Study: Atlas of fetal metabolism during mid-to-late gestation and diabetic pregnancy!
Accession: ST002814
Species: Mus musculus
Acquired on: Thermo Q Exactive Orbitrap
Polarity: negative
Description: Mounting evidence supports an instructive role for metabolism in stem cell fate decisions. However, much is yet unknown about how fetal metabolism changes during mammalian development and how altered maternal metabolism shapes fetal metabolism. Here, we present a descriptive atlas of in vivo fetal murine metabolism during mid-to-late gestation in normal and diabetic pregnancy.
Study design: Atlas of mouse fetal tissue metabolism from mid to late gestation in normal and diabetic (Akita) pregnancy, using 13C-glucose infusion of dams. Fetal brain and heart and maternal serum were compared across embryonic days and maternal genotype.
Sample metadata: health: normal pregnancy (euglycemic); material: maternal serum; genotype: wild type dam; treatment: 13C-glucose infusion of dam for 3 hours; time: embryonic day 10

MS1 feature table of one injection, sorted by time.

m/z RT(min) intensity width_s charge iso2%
169.0850 0.26 1.2e4 51 - -
184.9254 0.43 1.2e4 62 - -
169.0854 0.49 1.4e4 51 - -
166.1109 0.55 1.8e4 65 - -
79.9553 0.61 3.2e4 48 - -
182.8994 0.72 4.0e4 34 - -
167.0520 0.84 2.1e4 31 - -
166.0642 0.95 1.1e4 51 - -
182.9298 1.06 4.3e4 41 - -
183.0271 1.17 1.0e5 44 - -
184.9527 1.17 2.6e4 17 - -
167.0521 1.17 2.3e4 13 - -
343.0618 1.17 2.3e4 62 - -
182.9436 1.24 2.0e4 24 - -
184.9886 1.29 3.0e4 30 - -
79.9553 1.29 2.8e4 20 - -
94.9694 1.29 1.1e4 17 - -
310.0131 1.39 2.3e5 15 - -
569.2618 1.39 2.3e5 12 - -
309.0143 1.44 4.1e5 23 - -
395.3872 1.44 3.7e5 23 - -
77.4777 1.44 3.4e5 17 - -
283.3914 1.49 5.0e5 22 - -
470.2544 1.49 5.0e5 20 - -
846.5820 1.49 4.9e5 20 - -
310.3103 1.49 4.9e5 31 - -
842.5508 1.49 4.8e5 14 1 -
281.2954 1.49 4.6e5 20 - -
121.3208 1.49 3.3e5 14 - -
335.1510 1.49 3.3e5 20 - -
339.3247 1.49 3.0e5 23 - -
333.1352 1.49 3.0e5 22 - -
870.5824 1.49 2.9e5 20 - -
265.2160 1.49 2.3e5 25 - -
326.1458 1.49 1.9e5 12 - -
297.2786 1.54 5.2e5 17 - -
279.1052 1.54 4.7e5 25 - -
331.2627 1.54 4.3e5 20 - -
70.8157 1.54 3.2e5 22 - -
637.3031 1.54 3.2e5 23 - -
